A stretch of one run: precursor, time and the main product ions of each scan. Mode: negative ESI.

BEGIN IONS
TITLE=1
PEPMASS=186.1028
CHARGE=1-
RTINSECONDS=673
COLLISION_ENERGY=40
61.9868 3
66.9135 2
92.9943 3
97.9298 2
99.9244 13
115.9193 20
116.9944 3
127.8881 3
142.8967 4
145.0756 7
158.8914 3
166.9919 2
170.0716 17
178.0014 2
186.1028 100
END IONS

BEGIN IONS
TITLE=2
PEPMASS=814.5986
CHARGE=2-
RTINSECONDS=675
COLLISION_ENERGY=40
168.0422 4
224.0685 3
265.0428 2
279.2326 98
281.2498 3
372.1663 2
423.8677 2
474.3375 3
492.3474 4
554.6680 2
754.5773 100
824.4118 2
1001.7488 2
1429.5411 3
END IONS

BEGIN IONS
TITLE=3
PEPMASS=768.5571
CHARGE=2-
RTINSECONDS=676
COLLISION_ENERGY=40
140.0104 10
156.0955 3
196.0381 4
279.0009 4
279.2325 13
281.2480 4
283.2639 52
304.2354 6
305.2482 99
307.2620 4
309.2799 26
366.4990 4
546.4396 4
745.2188 3
768.5563 100
1163.7910 4
1167.1764 3
1208.0402 3
END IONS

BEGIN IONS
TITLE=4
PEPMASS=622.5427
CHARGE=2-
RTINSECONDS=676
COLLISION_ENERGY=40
115.9193 16
170.7540 13
206.8362 15
322.3102 22
326.9856 13
535.8014 14
553.5916 13
576.5368 100
773.5123 14
1187.2251 18
END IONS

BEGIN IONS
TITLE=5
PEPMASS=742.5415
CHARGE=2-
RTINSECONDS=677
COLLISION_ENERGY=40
115.9191 3
133.4586 3
140.0108 3
279.2326 100
283.2642 38
627.9447 4
648.1547 4
742.5421 56
1389.0094 4
END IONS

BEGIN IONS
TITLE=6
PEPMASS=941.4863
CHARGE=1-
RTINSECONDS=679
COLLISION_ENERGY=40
78.9574 100
102.1057 5
119.9703 5
182.0208 7
187.8924 5
196.0377 17
218.1702 5
270.9655 13
283.2631 14
284.2674 7
480.3094 7
536.3751 5
537.2295 8
539.2451 16
555.2396 13
583.2350 59
629.2230 8
849.4733 26
END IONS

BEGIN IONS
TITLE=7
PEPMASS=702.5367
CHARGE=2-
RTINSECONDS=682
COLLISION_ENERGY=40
140.0113 7
196.0378 5
255.2334 27
256.2369 23
257.2396 9
281.2484 61
282.2518 69
283.2547 30
418.1898 5
603.0487 4
702.5380 100
801.3303 5
END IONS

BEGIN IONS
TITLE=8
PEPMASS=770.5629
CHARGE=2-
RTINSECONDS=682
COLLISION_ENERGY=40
107.2566 3
140.0105 8
141.3092 3
279.2320 7
283.2639 24
284.2671 29
285.2714 10
305.2482 39
306.2521 50
307.2544 24
406.9934 4
526.8074 4
712.1511 4
770.5625 100
END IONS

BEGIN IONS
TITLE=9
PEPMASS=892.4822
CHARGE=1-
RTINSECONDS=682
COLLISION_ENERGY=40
78.9574 100
96.9673 10
99.9244 40
115.9192 15
167.0904 11
179.8913 24
196.8949 34
283.2643 23
352.1793 11
423.7030 12
546.2375 21
832.4376 17
874.4767 18
892.4833 53
END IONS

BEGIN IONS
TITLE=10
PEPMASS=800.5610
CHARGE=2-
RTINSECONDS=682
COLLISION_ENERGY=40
111.5603 7
115.9188 14
132.3968 7
140.0100 9
179.8915 16
196.8943 9
205.6464 7
281.2481 13
283.2434 21
327.2332 100
412.8318 8
490.3352 19
600.0278 8
740.4145 21
975.3979 8
1305.3079 9
1435.5905 9
END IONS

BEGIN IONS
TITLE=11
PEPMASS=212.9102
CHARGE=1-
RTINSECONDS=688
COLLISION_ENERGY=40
68.9942 5
112.9842 4
116.9946 4
118.9229 100
144.9898 4
164.9958 4
172.9857 2
173.0013 4
192.9905 10
212.9104 26
END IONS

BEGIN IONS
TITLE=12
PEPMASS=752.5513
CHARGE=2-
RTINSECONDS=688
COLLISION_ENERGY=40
115.8652 3
115.9188 4
132.3607 3
140.0105 8
146.8022 3
286.5803 4
303.2328 42
304.2365 50
305.2392 23
331.2647 10
364.6691 3
368.9384 3
464.3159 3
465.3169 7
466.3198 5
732.6261 3
752.5532 100
1443.3312 4
END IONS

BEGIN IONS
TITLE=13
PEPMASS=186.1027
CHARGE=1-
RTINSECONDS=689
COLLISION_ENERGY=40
70.0590 2
99.9242 9
100.9447 2
101.9224 2
115.9193 20
116.9941 4
125.0964 2
127.8882 3
135.0580 2
141.1150 2
142.8961 4
145.0759 6
158.8918 3
166.9914 2
170.0713 20
186.1029 100
END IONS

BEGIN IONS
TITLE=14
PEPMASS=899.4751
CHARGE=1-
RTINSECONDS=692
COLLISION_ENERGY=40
78.9575 100
155.9010 8
170.8896 7
183.8114 5
187.8915 7
214.9403 8
270.9641 6
464.3190 7
465.3191 11
494.1210 6
519.2164 10
521.2333 16
523.2491 15
539.2428 36
555.2446 7
567.2375 80
807.4601 29
END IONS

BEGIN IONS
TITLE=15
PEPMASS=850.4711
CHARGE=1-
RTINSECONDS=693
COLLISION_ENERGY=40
78.9574 100
99.9242 31
114.9479 10
115.9195 17
141.9592 10
179.8914 27
196.8944 33
255.2328 10
267.2696 20
327.2331 12
396.3198 7
403.2630 14
425.3417 8
530.2394 10
753.1577 8
790.4280 20
832.4600 15
850.4672 60
END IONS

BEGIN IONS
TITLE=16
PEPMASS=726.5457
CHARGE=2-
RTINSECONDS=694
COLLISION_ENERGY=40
140.0102 5
158.9752 3
237.4076 3
239.1056 3
259.1101 3
265.2545 5
279.2324 27
281.2482 100
460.2151 3
726.5466 66
756.2668 3
844.0962 3
857.8905 4
1087.4929 4
END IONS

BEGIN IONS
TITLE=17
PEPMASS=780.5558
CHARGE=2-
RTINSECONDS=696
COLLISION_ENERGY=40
140.0097 9
196.0364 3
259.2441 4
283.2640 3
297.2794 61
303.2323 94
341.1806 2
364.4663 3
485.8633 3
494.3264 11
548.5252 3
780.5570 100
END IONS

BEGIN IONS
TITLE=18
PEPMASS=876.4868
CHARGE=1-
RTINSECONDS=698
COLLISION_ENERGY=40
78.9575 100
99.9244 30
115.9192 16
116.9271 42
141.9592 14
172.1838 7
179.8914 23
180.8999 7
186.8781 9
196.8945 45
258.9391 7
267.2669 9
403.2646 9
490.3854 8
816.4468 11
858.4816 21
876.4821 51
END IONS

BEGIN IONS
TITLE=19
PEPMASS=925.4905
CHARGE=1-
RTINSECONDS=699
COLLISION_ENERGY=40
78.9575 100
85.9886 5
139.9062 10
155.9018 7
170.8882 8
187.8917 12
193.7782 7
305.8279 6
307.9107 6
493.2720 6
519.2172 10
521.2359 10
522.8442 7
523.2491 11
539.2434 30
567.2395 54
833.4814 30
913.5572 7
END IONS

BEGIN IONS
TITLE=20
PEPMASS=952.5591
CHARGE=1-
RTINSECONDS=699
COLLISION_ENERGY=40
78.9574 61
90.9222 51
90.9319 95
91.9298 100
93.9457 23
107.9250 24
109.9408 16
144.1333 11
149.9358 91
192.9286 12
193.9258 56
212.0928 12
329.0124 11
508.7550 11
616.2719 12
693.8910 11
780.2130 13
846.5390 23
END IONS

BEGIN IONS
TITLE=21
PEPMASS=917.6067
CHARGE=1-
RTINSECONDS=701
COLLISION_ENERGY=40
78.9576 3
99.9242 3
115.9193 100
116.9270 4
158.9745 29
END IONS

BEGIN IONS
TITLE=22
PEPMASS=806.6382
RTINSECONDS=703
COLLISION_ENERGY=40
78.9575 100
80.9617 13
113.0960 2
122.9844 2
153.8238 2
168.0420 21
169.0458 4
170.0473 3
255.2333 81
283.2644 34
325.0014 2
394.0606 2
582.3191 2
712.2569 3
744.6146 4
745.6165 6
746.6098 72
798.8675 2
END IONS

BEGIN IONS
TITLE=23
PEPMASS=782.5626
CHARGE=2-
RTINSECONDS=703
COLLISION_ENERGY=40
140.0103 6
196.0376 6
203.6785 3
295.8777 4
297.2791 21
298.2828 28
299.2863 12
303.2328 37
304.2361 43
305.2390 24
421.2404 4
495.3324 6
496.3330 4
782.5637 100
END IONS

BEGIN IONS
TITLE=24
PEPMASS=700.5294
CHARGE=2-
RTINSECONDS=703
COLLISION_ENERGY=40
157.4865 4
183.9967 5
196.0376 5
253.2179 12
255.2333 66
263.7481 5
281.2482 100
300.2415 4
365.2614 5
431.9911 5
700.5328 76
772.9487 5
1053.5265 6
1171.9613 5
END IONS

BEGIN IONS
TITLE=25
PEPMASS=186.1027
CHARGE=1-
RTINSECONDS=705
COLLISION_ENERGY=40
70.0604 2
97.9300 3
99.9240 3
104.1102 2
116.9944 3
125.0961 3
142.8963 2
145.0753 4
166.9912 3
170.0716 17
186.1029 100
END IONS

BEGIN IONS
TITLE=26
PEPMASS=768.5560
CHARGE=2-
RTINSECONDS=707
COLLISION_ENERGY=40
140.0105 7
144.7154 3
165.4177 3
252.9050 3
258.9396 3
283.2636 43
305.2484 100
422.9914 3
480.3091 4
522.3423 4
578.8334 3
589.4485 3
657.7285 3
681.4651 3
761.2259 4
768.5562 71
1128.3488 4
1399.1232 3
END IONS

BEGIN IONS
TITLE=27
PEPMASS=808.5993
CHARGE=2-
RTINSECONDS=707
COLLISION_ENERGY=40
168.0421 2
255.2328 53
256.2362 38
257.2397 15
283.2640 15
284.2677 17
285.2708 7
746.5855 3
747.5799 8
748.5782 100
924.7936 2
1555.7997 2
END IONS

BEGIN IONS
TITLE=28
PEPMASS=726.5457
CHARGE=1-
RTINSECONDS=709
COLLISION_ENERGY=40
78.9577 22
79.9577 13
133.1070 11
257.1739 9
279.2324 25
281.2481 100
307.2640 54
561.6943 11
726.5484 50
END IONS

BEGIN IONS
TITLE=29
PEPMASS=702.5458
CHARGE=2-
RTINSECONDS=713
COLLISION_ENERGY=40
119.6257 3
125.7342 3
140.0105 5
167.9526 3
214.1722 3
255.2332 40
281.2482 100
313.5436 3
337.0874 3
376.7230 3
420.2903 3
438.3000 6
644.4959 3
702.5459 78
1260.4205 3
1366.5861 4
END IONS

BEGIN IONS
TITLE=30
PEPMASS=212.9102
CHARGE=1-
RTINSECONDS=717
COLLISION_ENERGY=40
68.9941 6
112.9842 3
115.9196 2
116.9945 6
118.9229 100
144.9896 6
152.9948 3
164.9959 6
172.9848 4
173.0012 5
192.9897 14
193.0072 3
197.9913 3
212.9105 24
END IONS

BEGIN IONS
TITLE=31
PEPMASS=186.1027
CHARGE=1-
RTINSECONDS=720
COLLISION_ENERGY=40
54.9346 1
99.9241 3
115.9195 4
116.9939 4
127.8882 4
128.9907 2
142.8972 2
145.0757 7
158.8919 2
166.9913 2
170.0714 18
175.0499 2
186.1029 100
END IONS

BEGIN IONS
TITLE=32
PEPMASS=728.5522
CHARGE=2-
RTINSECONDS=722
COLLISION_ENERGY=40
140.0110 5
140.5196 3
150.8791 3
164.0641 3
175.2305 2
196.0365 3
267.2680 3
279.2326 67
280.2361 83
281.2395 35
307.8524 3
440.6106 3
447.3065 3
465.3174 6
466.3152 3
621.0154 3
728.5538 100
879.3702 3
END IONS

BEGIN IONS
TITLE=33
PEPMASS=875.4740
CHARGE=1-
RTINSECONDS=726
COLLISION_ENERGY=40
78.9575 100
84.1147 4
97.1011 5
139.9070 8
155.9017 7
170.8889 7
187.8924 7
279.9789 5
317.3228 6
348.8621 5
523.2471 14
537.2144 5
539.2463 19
567.2390 52
680.5678 5
681.3875 5
783.4633 24
END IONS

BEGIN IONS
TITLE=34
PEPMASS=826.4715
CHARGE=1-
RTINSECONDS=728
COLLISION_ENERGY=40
78.9576 100
99.9242 33
115.9191 24
141.9591 12
179.8908 32
196.8943 59
204.0807 12
267.2697 19
279.2338 33
302.2659 12
322.2401 12
403.2690 17
640.8699 12
766.4325 32
826.4767 84
END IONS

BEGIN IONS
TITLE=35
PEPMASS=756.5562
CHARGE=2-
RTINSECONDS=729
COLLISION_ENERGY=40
117.1577 2
140.0106 4
183.7139 2
279.2325 100
283.2712 3
293.2498 4
297.2796 40
473.3342 2
494.3253 4
756.5574 59
END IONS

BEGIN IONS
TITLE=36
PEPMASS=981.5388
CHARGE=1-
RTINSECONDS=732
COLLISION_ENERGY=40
90.9224 43
90.9320 75
91.9299 87
93.9454 20
107.9249 21
109.9405 25
120.8716 8
138.1140 8
146.9212 7
149.9357 100
149.9965 9
151.9139 8
192.9279 19
193.9260 50
561.7114 10
789.9146 9
END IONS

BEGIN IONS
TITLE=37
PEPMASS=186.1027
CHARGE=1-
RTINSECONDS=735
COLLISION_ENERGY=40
97.9296 3
115.9191 2
116.9946 2
128.9143 2
145.0753 5
158.8936 3
166.9917 4
170.0714 18
186.1029 100
END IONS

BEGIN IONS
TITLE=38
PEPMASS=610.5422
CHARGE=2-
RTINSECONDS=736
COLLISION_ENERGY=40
97.6496 12
177.5323 11
196.6947 10
225.7143 11
240.3967 12
286.7164 14
303.8056 11
308.2964 23
525.9710 15
564.5377 100
END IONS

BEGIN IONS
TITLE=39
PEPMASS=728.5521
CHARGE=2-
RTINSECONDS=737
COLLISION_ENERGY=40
140.0104 5
188.5116 2
196.0368 3
239.2638 2
279.2325 72
280.2360 76
281.2391 33
424.2638 2
447.3091 3
465.3150 4
466.3177 4
563.6956 2
565.4138 2
644.8568 2
728.5533 100
902.9080 2
END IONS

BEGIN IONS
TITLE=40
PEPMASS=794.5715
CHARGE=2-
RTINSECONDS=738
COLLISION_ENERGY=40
140.0096 9
224.2035 2
270.5940 2
279.2322 9
283.2643 53
331.2647 100
377.5068 2
480.3098 7
531.7407 2
726.5452 10
794.5726 96
END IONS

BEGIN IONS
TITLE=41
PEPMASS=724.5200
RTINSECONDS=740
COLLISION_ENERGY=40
99.9244 4
100.0178 3
115.9194 100
116.9269 4
117.0067 3
158.9745 25
END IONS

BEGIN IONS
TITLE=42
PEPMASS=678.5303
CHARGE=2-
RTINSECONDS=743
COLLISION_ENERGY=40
101.9220 6
103.2629 5
112.9841 100
115.9197 6
118.7443 6
184.1082 6
278.1000 6
429.1683 6
615.3976 7
END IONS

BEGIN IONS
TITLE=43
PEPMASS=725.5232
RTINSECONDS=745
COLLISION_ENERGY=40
99.9244 3
115.9194 100
116.9198 27
116.9272 6
117.9268 3
129.1525 3
135.0057 3
145.9994 3
158.9744 24
159.9752 7
225.0605 3
411.0236 3
END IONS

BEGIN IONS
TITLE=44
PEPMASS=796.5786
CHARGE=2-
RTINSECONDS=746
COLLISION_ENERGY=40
140.0103 4
141.5945 4
196.1779 3
235.1953 3
283.2633 18
284.2676 24
285.2700 7
331.2651 37
332.2685 53
333.2717 21
482.3091 3
628.3151 4
734.0649 4
796.5752 100
839.4091 4
END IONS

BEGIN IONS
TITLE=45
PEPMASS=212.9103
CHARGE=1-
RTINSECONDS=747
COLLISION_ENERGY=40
68.9942 6
112.9843 5
116.9941 5
118.9229 100
128.9941 2
144.9893 3
152.9952 3
164.9957 3
172.9847 4
173.0005 3
192.9903 15
193.0079 4
197.9906 2
212.9102 23
END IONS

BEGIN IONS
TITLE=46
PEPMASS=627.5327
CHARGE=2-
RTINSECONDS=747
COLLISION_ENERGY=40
168.4606 100
176.5020 83
201.7782 81
537.6478 100
565.7107 98
END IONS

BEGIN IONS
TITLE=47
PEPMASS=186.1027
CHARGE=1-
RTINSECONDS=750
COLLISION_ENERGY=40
85.8747 2
92.9943 2
99.9244 11
101.9226 2
105.0102 2
111.8935 2
115.9193 10
116.9942 5
118.9954 2
127.8882 4
142.8979 2
145.0756 6
158.8920 5
170.0712 15
186.1029 100
END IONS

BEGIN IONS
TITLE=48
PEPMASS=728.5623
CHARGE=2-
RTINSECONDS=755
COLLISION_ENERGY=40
140.0107 3
279.2327 100
280.2347 5
281.2394 2
297.7123 2
405.2792 2
448.3210 2
466.3309 10
728.5607 65
END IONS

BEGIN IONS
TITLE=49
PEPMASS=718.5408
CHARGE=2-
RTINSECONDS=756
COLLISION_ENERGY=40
140.0105 4
243.4359 2
255.2332 100
283.2639 35
480.3081 2
718.5409 50
1007.6097 2
END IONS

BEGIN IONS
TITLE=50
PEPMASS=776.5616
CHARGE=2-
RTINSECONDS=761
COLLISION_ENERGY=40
116.3314 3
140.0103 6
140.6408 3
196.0380 5
199.1129 3
257.2275 7
271.6677 3
301.2166 41
329.2488 25
369.8832 3
464.3134 4
474.3333 5
492.3496 7
622.1224 4
776.5621 100
1067.6580 4
1483.7417 4
END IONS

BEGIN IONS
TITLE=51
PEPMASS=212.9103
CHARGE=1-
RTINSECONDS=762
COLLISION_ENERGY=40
68.9942 5
112.9845 5
116.9946 4
118.9229 100
144.9898 3
164.9958 3
173.0005 2
192.9903 9
212.9106 21
END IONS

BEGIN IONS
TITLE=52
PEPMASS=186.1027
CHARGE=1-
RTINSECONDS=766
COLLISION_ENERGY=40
79.0822 2
97.9298 2
99.9243 13
100.9243 2
101.9225 2
115.9194 17
116.9940 2
127.8880 5
145.0760 4
158.8918 2
166.9913 3
170.0714 15
186.1029 100
END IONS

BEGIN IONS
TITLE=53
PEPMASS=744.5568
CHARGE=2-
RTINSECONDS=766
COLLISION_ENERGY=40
140.0106 9
169.8318 4
196.0378 6
223.1170 4
246.3221 4
255.2334 54
281.2480 53
283.2636 23
309.2798 100
498.4367 4
696.5255 5
744.5541 91
833.4013 5
1413.2234 5
END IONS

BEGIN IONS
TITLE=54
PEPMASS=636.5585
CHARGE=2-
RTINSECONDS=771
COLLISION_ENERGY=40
115.0493 5
115.9197 9
116.9274 7
235.2081 6
268.7406 5
283.1009 5
293.2831 8
310.3120 7
336.3282 31
403.2934 6
558.5327 7
590.5524 100
603.8970 6
721.6355 6
END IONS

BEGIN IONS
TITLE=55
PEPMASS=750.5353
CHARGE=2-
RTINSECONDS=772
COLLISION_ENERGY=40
115.9193 100
144.9459 3
158.9747 44
285.2960 3
303.2325 5
393.4253 4
544.5098 3
550.5663 3
1312.9816 3
1343.3615 4
END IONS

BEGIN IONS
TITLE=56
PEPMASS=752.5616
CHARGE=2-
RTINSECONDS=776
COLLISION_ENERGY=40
115.9193 25
116.9196 12
117.9174 8
140.0105 5
158.9739 7
159.9756 5
160.9731 3
196.0369 2
262.6190 2
267.2711 3
279.2324 4
303.2300 4
305.2480 100
446.3035 5
464.3126 7
616.1868 3
752.5614 73
1103.4987 3
END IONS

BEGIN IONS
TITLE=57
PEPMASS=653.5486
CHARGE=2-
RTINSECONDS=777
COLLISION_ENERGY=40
96.5934 99
98.5252 73
159.5195 91
196.3919 71
281.0026 79
287.8072 88
436.8495 95
449.4606 82
516.6035 81
516.8618 80
786.8981 100
1103.2882 91
END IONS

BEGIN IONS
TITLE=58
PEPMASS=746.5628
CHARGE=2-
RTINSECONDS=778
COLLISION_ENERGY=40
140.0102 9
168.0412 3
196.0356 5
255.2322 8
256.2372 3
281.2482 50
282.2514 67
283.2596 36
284.2668 22
285.2689 10
309.2791 6
310.2832 7
311.2829 4
327.2318 6
471.3920 3
746.5616 100
841.9318 3
922.8242 3
END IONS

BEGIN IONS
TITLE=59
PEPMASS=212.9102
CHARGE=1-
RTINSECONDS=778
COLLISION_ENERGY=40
68.9941 4
112.9841 4
116.9945 4
118.9229 100
144.9892 3
164.9957 6
173.0014 2
192.9897 11
193.0077 3
212.9105 25
END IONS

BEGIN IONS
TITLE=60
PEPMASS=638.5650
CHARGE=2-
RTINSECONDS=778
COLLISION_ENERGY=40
96.5935 12
236.2113 4
243.5025 4
288.2812 4
294.2885 6
336.3285 8
337.3325 12
338.3336 7
351.4721 4
417.2092 5
485.6425 4
588.7218 4
591.5537 8
592.5594 100
808.0613 5
970.8317 6
1055.6678 5
1165.4460 5
END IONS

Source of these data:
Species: Mus musculus
MS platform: Thermo Q Exactive Plus Orbitrap
Time: 2 weeks post-surgery
Genotype: Fgf21 floxed control (wild type)
Method: negative ion mode, reversed phase C18
Material: heart
Treatment: sham surgery (control)
Sample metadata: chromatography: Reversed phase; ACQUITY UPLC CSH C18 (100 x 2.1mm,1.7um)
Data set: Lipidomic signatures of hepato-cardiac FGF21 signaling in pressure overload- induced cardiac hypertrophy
